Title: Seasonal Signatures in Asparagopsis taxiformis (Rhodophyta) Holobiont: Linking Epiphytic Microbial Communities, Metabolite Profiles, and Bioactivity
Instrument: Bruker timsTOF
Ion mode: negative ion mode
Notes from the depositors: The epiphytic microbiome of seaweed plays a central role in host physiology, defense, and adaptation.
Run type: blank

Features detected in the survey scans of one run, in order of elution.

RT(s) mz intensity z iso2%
350 531.8081 1.0e3 - -
353 405.8473 1.3e3 - -
354 487.1564 1.5e3 - -
355 361.8696 1.5e3 - -
356 609.7894 1.5e3 - -
356 467.8334 1.4e3 - -
357 134.9732 1.6e3 - -
357 478.8274 1.4e3 - -
357 662.7646 1.2e3 - -
358 246.9308 1.4e3 - -
360 450.8223 1.5e3 - -
362 662.7685 1.2e3 - -
363 237.0990 1.4e3 - -
364 244.8753 1.3e3 - -
365 373.8842 1.3e3 - -
366 160.9496 1.4e3 - -
366 368.8838 1.4e3 - -
367 116.9601 1.6e3 - -
367 520.8162 1.6e3 - -
368 531.8104 1.3e3 - -
369 482.8718 1.4e3 - -
373 576.8040 1.6e3 - -
374 718.7602 1.7e3 - -
376 474.8478 1.5e3 - -
378 244.8752 1.3e3 - -
385 142.9961 1.5e3 - -
385 160.9495 1.4e3 - -
386 640.7805 1.4e3 - -
387 262.9078 1.2e3 - -
388 436.8388 1.4e3 - -
388 244.8754 1.2e3 - -
389 209.1549 1.6e3 - -
392 154.9474 1.1e3 - -
394 474.8475 1.5e3 - -
398 564.7932 1.5e3 - -
400 373.8856 1.2e3 - -
402 372.8630 1.6e3 - -
405 331.1927 1.6e3 - -
405 437.1567 1.2e3 - -
410 606.7813 1.3e3 - -
412 450.8298 1.6e3 - -
412 580.8124 1.4e3 - -
414 457.1257 1.2e3 - -
424 301.2179 1.6e3 - -
424 335.9005 1.1e3 - -
428 359.2625 1.6e3 - -
431 449.1578 1.4e3 - -
432 236.1054 1.3e3 - -
436 368.8840 1.5e3 - -
437 450.8309 1.2e3 - -
440 299.2593 1.7e3 - -
441 144.9647 1.3e3 - -
447 379.1928 1.5e3 - -
447 562.7996 1.4e3 - -
447 339.2365 1.1e3 - -
451 405.1568 1.4e3 - -
453 154.9473 1.3e3 - -
464 221.1546 1.1e3 - -
466 469.2856 1.6e3 - -
466 251.2019 1.3e3 - -
466 641.1762 1.3e3 - -
483 383.1748 1.2e3 - -
485 277.2176 1.5e3 - -
489 429.2134 1.6e3 - -
496 248.8952 1.4e3 - -
503 144.9648 1.2e3 - -
506 777.5484 1.6e3 - -
506 327.2730 1.4e3 - -
508 470.2423 1.5e3 - -
508 903.6215 1.3e3 - -
512 489.2037 1.2e3 - -
514 447.2563 1.5e3 - -
514 527.1994 1.5e3 - -
516 403.2880 1.4e3 - -
519 673.2955 1.3e3 - -
520 527.1994 1.5e3 - -
520 488.2566 1.3e3 - -
522 702.3294 1.5e3 - -
522 144.9646 1.4e3 - -
522 387.2463 1.3e3 - -
524 448.2413 1.3e3 - -
524 624.4764 1.2e3 - -
525 456.2702 1.2e3 - -
527 487.2034 1.4e3 - -
527 466.2261 1.1e3 - -
530 939.6011 1.5e3 - -
533 963.6246 1.6e3 - -
533 570.4651 1.5e3 - -
539 525.2107 1.6e3 - -
539 556.3003 1.4e3 - -
539 479.3741 1.3e3 - -
539 534.4886 1.3e3 - -
542 325.2570 1.3e3 - -
546 100.9338 1.3e3 - -
546 466.2264 1.3e3 - -
547 387.2465 1.5e3 - -
549 776.5388 1.4e3 - -
549 479.3043 1.2e3 - -
554 216.8331 1.3e3 - -
561 487.1942 1.3e3 - -
562 345.2833 1.3e3 - -
564 236.1055 1.6e3 - -
578 565.2466 1.4e3 - -
581 814.5159 1.1e3 - -
584 365.3423 1.6e3 - -
587 457.2586 1.5e3 - -
587 236.1055 1.4e3 - -
589 737.4963 1.5e3 - -
589 366.2683 1.2e3 - -
590 653.5365 1.5e3 - -
590 536.3831 1.4e3 - -
592 677.2811 1.5e3 - -
592 623.2158 1.2e3 - -
594 678.2773 1.5e3 - -
598 841.4804 1.6e3 - -
598 731.4354 1.2e3 - -
600 523.3399 1.3e3 - -
602 842.4790 1.5e3 - -
603 130.9928 1.2e3 - -
611 279.2336 1.2e3 - -
611 851.5086 1.2e3 - -
615 345.2826 1.2e3 - -
616 253.0936 1.3e3 - -
620 130.9926 1.2e3 - -
622 196.9019 1.2e3 - -
624 649.5077 1.4e3 - -
624 1001.6402 1.3e3 - -
626 841.4805 1.4e3 - -
628 366.2675 1.5e3 - -
628 733.3345 1.5e3 - -
628 946.5011 1.4e3 - -
628 297.2438 1.3e3 - -
631 801.5715 1.6e3 - -
631 667.3142 1.5e3 - -
631 455.2716 1.5e3 - -
631 586.3620 1.4e3 - -
631 816.5911 1.3e3 - -
633 634.5058 1.6e3 - -
633 713.4256 1.6e3 - -
633 585.5282 1.6e3 - -
633 720.0577 1.5e3 2 -
633 523.3386 1.5e3 - -
633 590.5126 1.4e3 - -
633 618.2828 1.4e3 - -
633 722.3038 1.4e3 - -
633 654.6042 1.4e3 - -
633 851.5087 1.4e3 - -
633 447.2379 1.3e3 - -
633 695.5465 1.3e3 - -
633 723.5007 1.2e3 - -
633 507.4415 1.2e3 - -
633 705.6775 1.2e3 - -
633 661.5034 1.2e3 - -
635 171.1390 1.6e3 - -
635 666.3108 1.6e3 - -
635 757.5262 1.6e3 - -
635 345.2833 1.6e3 - -
635 981.5593 1.6e3 - -
635 756.5295 1.5e3 - -
635 194.9061 1.5e3 - -
635 765.5561 1.4e3 - -
635 410.2662 1.4e3 - -
635 645.5139 1.4e3 - -
635 463.2738 1.3e3 - -
635 489.3808 1.3e3 - -
637 749.5431 1.6e3 - -
637 774.6352 1.4e3 - -
639 866.5353 1.6e3 - -
639 671.2969 1.5e3 - -
641 129.0559 1.6e3 - -
641 171.1029 1.5e3 - -
641 423.4207 1.4e3 - -
643 717.5749 1.5e3 - -
643 727.6280 1.4e3 - -
643 741.6438 1.3e3 - -
646 123.9021 1.7e3 - -
646 691.5202 1.6e3 - -
646 130.9925 1.4e3 - -
646 327.2727 1.4e3 - -
646 358.3225 1.4e3 - -
650 578.5161 1.5e3 - -
650 591.4306 1.4e3 - -
650 685.5039 1.3e3 - -
650 115.0765 1.3e3 - -
652 633.2873 1.3e3 - -
652 694.5991 1.3e3 - -
655 172.8432 1.5e3 - -
656 625.3995 1.6e3 - -
656 556.2689 1.4e3 - -
656 789.5673 1.3e3 - -
656 523.3361 1.2e3 - -
658 721.2979 1.4e3 - -
658 125.8998 1.3e3 - -
660 565.4396 1.5e3 - -
662 779.5734 1.6e3 - -
662 325.1852 1.3e3 - -
662 174.0773 1.2e3 - -
664 253.0934 1.6e3 - -
664 288.7792 1.5e3 - -
664 718.6088 1.5e3 - -
